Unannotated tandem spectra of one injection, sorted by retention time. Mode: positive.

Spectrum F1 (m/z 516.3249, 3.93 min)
VS >60%	89.062, 133.089
S 25-60%	102.070, 177.116
M 5-25%	73.031, 80.057, 87.047, 111.075, 124.083, 134.092, 146.096, 155.101, 233.084, 277.102, 277.146, 305.142, 306.144, 307.156, 435.258, 513.289, 513.788
W <5%	90.066

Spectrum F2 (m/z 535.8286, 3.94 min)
VS >60%	89.062, 133.088
S 25-60%	144.079, 177.116
M 5-25%	87.047, 102.071, 131.073, 134.093, 147.118, 155.103, 166.093, 178.119, 188.105, 193.127, 221.144, 233.082, 240.119, 259.088, 277.107, 323.186, 325.133, 325.171

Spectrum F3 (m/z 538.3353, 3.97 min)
VS >60%	89.062, 133.089
S 25-60%	102.070, 177.116
M 5-25%	73.031, 80.056, 87.047, 90.067, 111.076, 124.085, 134.092, 146.097, 155.102, 233.083, 535.296, 536.304
W <5%	168.111, 211.139, 221.143, 230.075, 267.163, 535.795

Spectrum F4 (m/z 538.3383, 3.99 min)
VS >60%	89.062, 133.088
S 25-60%	102.070, 124.083, 177.115, 193.128
M 5-25%	73.031, 80.058, 105.037, 134.094, 146.096, 147.120, 149.061, 165.131, 195.092, 233.083, 249.150, 267.163, 309.175, 325.136, 325.205, 535.308

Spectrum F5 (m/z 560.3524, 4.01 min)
VS >60%	89.062, 133.089
S 25-60%	102.071, 177.116
M 5-25%	73.031, 80.057, 87.047, 90.064, 124.083, 131.075, 134.093, 146.096, 155.102, 233.084, 289.111, 349.172, 349.209, 351.184, 557.807, 558.312
W <5%	111.076, 557.316

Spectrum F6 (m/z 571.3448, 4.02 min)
VS >60%	133.089
S 25-60%	89.062, 177.115
M 5-25%	102.070, 104.110, 124.084, 134.093, 137.060, 144.081, 166.094, 178.117, 184.078, 188.107, 199.099, 221.144, 233.084, 265.171, 289.112, 349.199, 363.184, 568.348, 569.329

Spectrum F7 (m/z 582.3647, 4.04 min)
VS >60%	89.062, 133.089
S 25-60%	102.070, 177.116
M 5-25%	73.031, 80.057, 87.047, 90.066, 124.084, 131.074, 134.093, 146.097, 155.103, 221.142, 579.326, 579.361, 579.823
W <5%	111.076, 142.093, 144.081, 149.064, 580.338

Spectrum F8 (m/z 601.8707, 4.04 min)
VS >60%	89.062, 133.090, 177.116
S 25-60%	144.080
M 5-25%	80.057, 87.047, 90.067, 102.071, 124.083, 134.092, 146.096, 155.104, 166.094, 175.100, 178.121, 188.107, 221.142, 265.170, 283.184, 419.234
W <5%	210.121, 309.195

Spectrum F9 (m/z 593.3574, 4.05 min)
VS >60%	89.062, 133.089
S 25-60%	177.116
M 5-25%	80.057, 87.047, 102.070, 107.052, 131.052, 131.072, 134.093, 144.079, 166.094, 188.109, 189.131, 213.132, 221.144, 283.177, 307.176, 349.190, 590.336
W <5%	133.052, 267.162

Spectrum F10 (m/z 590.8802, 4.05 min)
VS >60%	89.062, 133.089
S 25-60%	177.117, 589.327
M 5-25%	87.047, 102.071, 107.052, 124.084, 131.052, 131.074, 134.094, 144.079, 155.103, 166.093, 187.117, 221.142, 233.082, 307.177, 349.188, 559.313, 588.338, 588.833

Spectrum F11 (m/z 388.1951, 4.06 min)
VS >60%	184.080
S 25-60%	183.096, 229.103
M 5-25%	130.068, 146.064, 156.085, 185.084, 188.074, 230.105
W <5%	116.074, 131.072, 144.083, 157.088, 158.097, 159.096, 168.086, 175.123, 194.063, 211.094, 240.072, 385.250, 386.260

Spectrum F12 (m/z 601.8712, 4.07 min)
VS >60%	89.062, 133.089
S 25-60%	177.116
M 5-25%	73.031, 80.057, 87.047, 102.070, 124.083, 144.080, 146.096, 155.103, 221.144
W <5%	107.050, 117.095, 131.073, 134.093, 166.094, 175.103, 178.120, 184.078, 283.178, 599.387

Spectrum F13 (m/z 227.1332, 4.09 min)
VS >60%	105.037, 149.064
S 25-60%	91.057, 93.073, 95.088, 107.090, 135.119, 145.104, 163.115
M 5-25%	79.057, 83.052, 95.053, 99.046, 105.074, 107.052, 117.073, 119.089, 121.067, 121.104, 123.084, 135.084, 151.115

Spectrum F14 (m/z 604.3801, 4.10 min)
VS >60%	89.062, 133.089
S 25-60%	124.083, 177.116
M 5-25%	73.031, 80.057, 87.047, 102.070, 105.036, 117.095, 144.082, 155.103, 221.143, 249.116, 299.143, 349.172, 375.189, 377.198, 379.190, 379.223, 383.214, 601.335

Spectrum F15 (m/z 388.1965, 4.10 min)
VS >60%	184.080
S 25-60%	175.123, 183.096, 229.102
M 5-25%	112.090, 130.069, 146.062, 156.085, 185.084, 188.077, 258.141, 385.255, 386.255
W <5%	91.057, 119.090, 129.073, 159.099, 176.124, 177.140, 193.127, 230.109, 325.166

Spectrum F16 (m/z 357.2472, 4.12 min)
VS >60%	84.084, 130.090
S 25-60%	147.119
M 5-25%	129.105, 133.105, 165.131, 193.127, 275.218, 293.229, 321.224, 357.248
W <5%	85.087, 93.073, 105.074, 107.087, 119.089, 131.092, 137.064, 175.116, 248.205, 276.203, 339.236

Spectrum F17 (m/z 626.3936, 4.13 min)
VS >60%	623.046
S 25-60%	624.049
M 5-25%	89.062, 133.090, 151.043, 541.022
W <5%	80.057, 102.071, 177.116, 393.978, 394.982, 413.986, 421.163, 457.001, 476.009, 477.009, 478.004, 479.004, 540.015, 542.021, 559.033, 622.042

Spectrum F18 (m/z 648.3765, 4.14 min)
VS >60%	648.377
S 25-60%	89.062, 133.089
M 5-25%	73.032, 80.058, 87.047, 102.071, 124.084, 155.103, 166.094, 177.116, 247.093, 303.117, 475.170, 645.365
W <5%	134.093, 144.079, 146.097, 168.110, 221.143, 301.102, 377.135

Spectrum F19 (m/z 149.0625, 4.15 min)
VS >60%	105.036
M 5-25%	77.041, 95.052, 106.039, 149.064
W <5%	105.003, 123.013

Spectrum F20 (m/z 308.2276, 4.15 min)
VS >60%	290.217, 308.227
M 5-25%	122.062, 136.078, 179.133, 192.143, 262.221, 291.220
W <5%	110.073, 123.070, 133.103, 137.085, 149.088, 150.094, 162.130, 178.126, 180.140, 206.158, 229.079, 263.224, 292.221

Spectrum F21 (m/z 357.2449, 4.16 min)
VS >60%	84.083, 130.089
S 25-60%	275.216, 293.227
M 5-25%	91.058, 105.035, 129.104, 131.091, 133.103, 147.119, 150.095, 165.101, 165.132, 175.117, 193.126, 210.154, 248.204, 258.188, 321.223, 339.233, 357.242
W <5%	105.074

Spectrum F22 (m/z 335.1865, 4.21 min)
VS >60%	335.187
W <5%	81.073, 95.051, 105.035, 116.988, 123.082, 135.082, 146.107, 149.062, 151.054, 160.995, 161.098, 175.111, 179.004, 193.088, 197.017, 215.031, 230.073, 231.106, 333.172, 333.207

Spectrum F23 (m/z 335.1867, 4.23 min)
VS >60%	335.186
W <5%	91.056, 93.072, 105.036, 110.072, 119.085, 121.066, 123.045, 123.084, 147.083, 149.021, 149.062, 160.994, 163.078, 183.048, 197.017, 215.030, 230.072, 233.082, 333.171

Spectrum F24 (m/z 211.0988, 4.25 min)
VS >60%	105.035
S 25-60%	149.061
M 5-25%	77.040, 106.039, 167.995
W <5%	70.067, 81.035, 86.098, 95.051, 98.062, 119.088, 135.015, 136.023, 138.130, 150.065, 152.134, 154.077, 165.981, 194.012, 209.203

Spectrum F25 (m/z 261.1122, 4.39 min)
VS >60%	261.112
S 25-60%	215.024
M 5-25%	105.035, 106.039, 160.992, 179.003, 197.014, 198.015, 216.029
W <5%	97.066, 115.010, 116.014, 131.088, 133.018, 147.984, 149.096, 161.995, 164.982, 165.997, 180.005, 184.006, 217.025

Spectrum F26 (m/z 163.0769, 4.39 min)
VS >60%	105.035
M 5-25%	77.040, 95.051
W <5%	81.035, 106.039, 163.077

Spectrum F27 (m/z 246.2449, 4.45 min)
VS >60%	246.245
S 25-60%	105.035, 179.003, 215.024
M 5-25%	88.078, 95.050, 102.094, 106.038, 109.067, 112.992, 115.009, 120.082, 125.097, 133.018, 149.015, 153.067, 154.075, 160.993, 197.013, 211.027, 228.233, 244.207

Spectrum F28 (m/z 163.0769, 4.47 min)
VS >60%	105.035
M 5-25%	77.040, 95.051, 106.038
W <5%	78.044, 81.035, 163.077

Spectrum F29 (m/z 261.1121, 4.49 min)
VS >60%	261.112
S 25-60%	160.992, 179.003, 197.013, 215.024
M 5-25%	105.035, 106.039, 147.984, 161.997, 180.006, 182.998, 198.016, 216.029, 219.018
W <5%	131.004, 133.016, 151.029, 165.996, 184.004, 193.019, 199.015, 217.025

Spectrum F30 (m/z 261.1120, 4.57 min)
VS >60%	261.111
S 25-60%	179.004, 197.014, 215.025
M 5-25%	105.035, 106.038, 160.993, 161.996, 180.007, 184.004, 198.017, 216.029
W <5%	112.991, 147.985, 155.040, 164.983, 182.995, 189.045, 201.007, 202.019, 217.021, 219.017

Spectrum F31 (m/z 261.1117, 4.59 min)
VS >60%	261.112
S 25-60%	160.992, 179.004, 197.014, 215.024
M 5-25%	105.036, 112.992, 115.007, 161.996, 180.006, 182.994, 198.017, 216.028, 219.019, 233.033
W <5%	95.051, 131.003, 164.989, 165.995, 184.006, 207.055, 217.029

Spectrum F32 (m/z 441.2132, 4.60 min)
VS >60%	441.212
S 25-60%	261.111
M 5-25%	295.090, 313.097
W <5%	105.033, 111.081, 121.066, 157.054, 159.119, 160.994, 163.074, 195.091, 215.025, 227.055, 233.080, 243.062, 245.069, 253.107, 262.116, 369.149, 417.130, 439.237

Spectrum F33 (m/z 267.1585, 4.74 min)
VS >60%	267.158
M 5-25%	95.086, 97.065, 105.035, 107.087, 109.103, 123.079, 131.002, 149.061, 157.018, 163.112, 171.036, 197.015, 207.135, 215.023, 249.146, 250.147, 265.148

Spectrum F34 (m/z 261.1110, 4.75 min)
VS >60%	261.111
M 5-25%	81.070, 98.977, 105.035, 115.007, 120.079, 153.024, 179.001, 197.013, 215.022, 259.094
W <5%	189.044, 199.098

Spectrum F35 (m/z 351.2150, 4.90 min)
VS >60%	351.215
M 5-25%	95.087, 105.033, 109.067, 110.070, 163.076, 197.132, 269.105, 333.256, 349.200
W <5%	123.082, 131.085, 149.110, 215.024, 215.058, 247.082, 251.138, 332.253

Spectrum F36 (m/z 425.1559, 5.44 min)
VS >60%	425.155
M 5-25%	107.085, 116.069, 121.103, 133.100, 149.061
W <5%	105.032, 109.102, 123.042, 135.081, 145.098, 147.115, 161.133, 163.076, 163.112, 165.054, 193.085, 193.125, 197.014, 223.130, 225.066, 423.228

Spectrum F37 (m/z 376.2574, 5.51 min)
VS >60%	376.257
S 25-60%	292.201, 302.185
M 5-25%	209.127, 218.127, 275.173, 293.186, 303.188
W <5%	125.071, 126.054, 147.043, 191.117, 208.143, 210.113, 210.128, 219.112, 274.190, 276.176, 294.188, 304.191, 343.222, 358.247

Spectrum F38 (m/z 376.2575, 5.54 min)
VS >60%	376.257
S 25-60%	292.200, 302.184
M 5-25%	147.043, 149.059, 208.143, 209.128, 218.127, 275.175, 293.186, 303.188
W <5%	105.034, 125.070, 126.054, 148.047, 191.118, 210.129, 219.112, 274.191, 276.179, 294.186, 358.247

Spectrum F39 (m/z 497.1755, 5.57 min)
VS >60%	497.175
M 5-25%	233.077, 261.108, 381.092
W <5%	133.086, 149.058, 155.103, 157.082, 179.067, 195.093, 215.021, 234.082, 262.110, 277.070, 285.064, 299.133, 305.097, 375.140, 382.097, 495.292

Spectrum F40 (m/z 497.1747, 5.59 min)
VS >60%	497.174
M 5-25%	233.077, 261.108, 381.092
W <5%	95.085, 105.032, 109.100, 123.043, 149.059, 157.084, 181.084, 193.083, 215.017, 234.079, 251.124, 262.112, 277.066, 305.097, 375.139, 382.096, 383.096, 495.260

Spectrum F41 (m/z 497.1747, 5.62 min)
VS >60%	497.174
S 25-60%	233.077, 381.092
M 5-25%	234.080, 382.094
W <5%	149.058, 157.083, 261.108, 277.066, 305.097, 383.097

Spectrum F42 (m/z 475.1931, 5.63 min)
VS >60%	149.059
M 5-25%	105.033, 149.021, 150.062, 163.074, 193.084
W <5%	106.035, 117.091, 135.117, 159.065, 164.078, 193.047, 194.088, 233.074, 257.100, 261.106, 262.111, 355.169, 361.125, 429.333, 473.303

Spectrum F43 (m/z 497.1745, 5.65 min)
VS >60%	497.174
M 5-25%	129.052, 233.076, 261.108, 277.066, 381.092
W <5%	105.034, 130.055, 149.058, 157.081, 163.075, 234.079, 262.113, 278.069, 279.072, 305.097, 317.096, 375.139, 376.142, 382.094, 383.097

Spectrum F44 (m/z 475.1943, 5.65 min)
VS >60%	105.033, 149.059, 163.074
S 25-60%	149.022, 355.165
M 5-25%	150.063, 161.035, 164.078, 193.083, 223.092, 233.077, 257.099, 261.108, 262.110, 356.168, 361.122, 415.180, 416.187, 429.332
W <5%	106.037, 131.085, 159.065

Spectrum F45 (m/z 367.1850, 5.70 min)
VS >60%	152.993, 162.978, 180.988
S 25-60%	134.983
M 5-25%	198.999
W <5%	85.028, 98.984, 105.032, 106.989, 107.085, 123.081, 149.061, 153.997, 163.981, 171.002, 181.991, 182.991, 237.048, 255.059, 365.225

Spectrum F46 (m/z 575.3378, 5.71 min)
VS >60%	125.095, 227.127, 261.108
S 25-60%	97.101, 171.100, 189.112, 245.136, 369.223, 387.235
M 5-25%	143.106, 153.090, 228.129, 262.112, 293.205, 335.219, 337.232, 397.218, 397.306, 399.235, 415.227, 539.316, 557.324

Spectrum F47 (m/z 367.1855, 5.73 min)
VS >60%	85.029, 180.988
S 25-60%	152.994, 162.978
M 5-25%	105.033, 134.983, 135.115, 144.101, 149.059, 191.178, 198.999, 209.187, 311.219, 365.223
W <5%	95.087, 97.065, 109.103, 121.064, 121.099, 149.131, 181.991, 312.222

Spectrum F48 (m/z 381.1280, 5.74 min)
VS >60%	381.128
M 5-25%	105.034, 107.085, 109.101, 135.078, 149.056, 165.089, 179.105, 197.012, 247.086, 259.087, 337.101
W <5%	139.075, 163.071, 179.000, 189.045, 197.119, 251.080, 295.082, 299.140

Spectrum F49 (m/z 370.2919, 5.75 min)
VS >60%	85.028
S 25-60%	370.293
M 5-25%	121.100, 135.116, 144.101, 311.220
W <5%	69.070, 81.070, 83.086, 86.031, 93.069, 95.086, 97.065, 97.101, 105.033, 107.085, 109.100, 149.057, 149.132, 191.178, 209.188, 268.261

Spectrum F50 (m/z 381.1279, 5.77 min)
VS >60%	381.127
M 5-25%	105.033, 121.027, 149.059, 157.016, 176.994, 195.006, 259.087
W <5%	95.086, 109.100, 121.061, 121.100, 123.041, 139.111, 148.996, 161.095, 179.067, 193.118, 195.101, 197.008, 337.101, 379.111

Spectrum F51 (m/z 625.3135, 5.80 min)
VS >60%	622.022
S 25-60%	623.026
M 5-25%	540.002, 625.313
W <5%	289.939, 331.951, 351.958, 393.967, 413.972, 415.969, 437.211, 455.983, 475.989, 477.985, 541.003, 558.012

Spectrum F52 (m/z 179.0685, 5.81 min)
VS >60%	121.027
M 5-25%	79.053, 93.072, 105.032, 105.068, 122.030, 167.019

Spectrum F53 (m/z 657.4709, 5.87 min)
VS >60%	373.171
S 25-60%	117.090, 374.173
M 5-25%	125.096, 137.056, 161.096, 165.089, 175.131, 227.125, 233.172, 241.131, 281.129, 299.136, 341.197, 351.179, 369.195
W <5%	133.084, 149.057, 269.136, 381.125, 483.340, 655.319

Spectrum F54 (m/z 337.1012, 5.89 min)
VS >60%	337.101
M 5-25%	105.033, 149.059, 215.020, 335.218
W <5%	81.068, 95.084, 97.064, 99.042, 119.084, 131.085, 139.010, 147.115, 160.992, 178.999, 197.010, 318.246

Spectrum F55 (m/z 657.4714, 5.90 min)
VS >60%	337.100, 338.105, 339.107
S 25-60%	340.109, 341.190
M 5-25%	117.091, 149.058, 175.131, 227.123, 334.091, 341.112, 341.153, 342.195, 347.173, 373.172, 374.177
W <5%	115.074, 125.097, 165.088, 345.159, 345.207, 469.234

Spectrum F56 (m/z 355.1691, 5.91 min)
VS >60%	105.033, 149.059
S 25-60%	121.027
M 5-25%	106.036, 113.061, 150.062, 160.990, 163.072, 179.000, 179.066, 191.069, 197.007, 215.020, 267.054, 355.168
W <5%	77.038, 95.086, 103.075, 117.064, 149.096, 285.061

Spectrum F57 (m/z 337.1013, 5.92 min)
VS >60%	337.101
S 25-60%	105.033, 149.058
M 5-25%	106.036, 150.061, 160.990, 179.000, 197.010, 215.020, 216.022
W <5%	77.039, 151.065, 161.992, 180.003, 198.015, 199.014, 201.003, 219.013, 229.043, 249.039, 267.049, 285.062

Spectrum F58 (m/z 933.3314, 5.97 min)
VS >60%	619.218
S 25-60%	620.222
M 5-25%	469.043, 621.220, 637.228
W <5%	451.033, 470.047, 471.044, 622.221, 623.214, 638.233, 639.232, 663.245

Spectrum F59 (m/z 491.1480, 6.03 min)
VS >60%	105.033, 149.058, 334.092
S 25-60%	475.101
M 5-25%	106.036, 150.062, 160.989, 179.000, 197.011, 215.020, 249.041, 267.051, 285.061, 335.095, 345.061, 371.076, 389.086, 476.104
W <5%	273.074, 372.079, 390.090, 477.107

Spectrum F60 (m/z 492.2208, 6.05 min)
VS >60%	105.033, 149.058, 334.092
S 25-60%	475.101
M 5-25%	106.036, 150.061, 160.989, 178.999, 197.010, 215.020, 267.051, 285.061, 335.095, 345.060, 371.075, 389.086, 476.103
W <5%	249.040, 273.072, 336.089, 372.080, 390.090

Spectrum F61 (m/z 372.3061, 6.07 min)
VS >60%	149.058
S 25-60%	105.032
M 5-25%	85.028, 150.062, 372.305
W <5%	86.030, 144.101, 211.202, 313.233

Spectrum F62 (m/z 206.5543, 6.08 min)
VS >60%	105.033, 197.009
S 25-60%	77.038, 160.989, 178.998
M 5-25%	95.049, 105.067, 106.037, 116.998, 147.981, 149.059, 165.991, 184.002, 202.014
W <5%	161.989

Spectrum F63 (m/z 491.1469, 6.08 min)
VS >60%	105.033, 149.058, 334.091
S 25-60%	475.100
M 5-25%	106.036, 150.062, 160.990, 179.000, 197.010, 215.020, 249.041, 267.051, 285.061, 335.095, 345.060, 371.076, 372.081, 389.086, 476.104
W <5%	273.072, 390.089, 477.105

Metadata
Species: Homo sapiens
Instrument: maXis
Material: infant stool
Method: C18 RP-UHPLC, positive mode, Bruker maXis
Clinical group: preterm infant
Data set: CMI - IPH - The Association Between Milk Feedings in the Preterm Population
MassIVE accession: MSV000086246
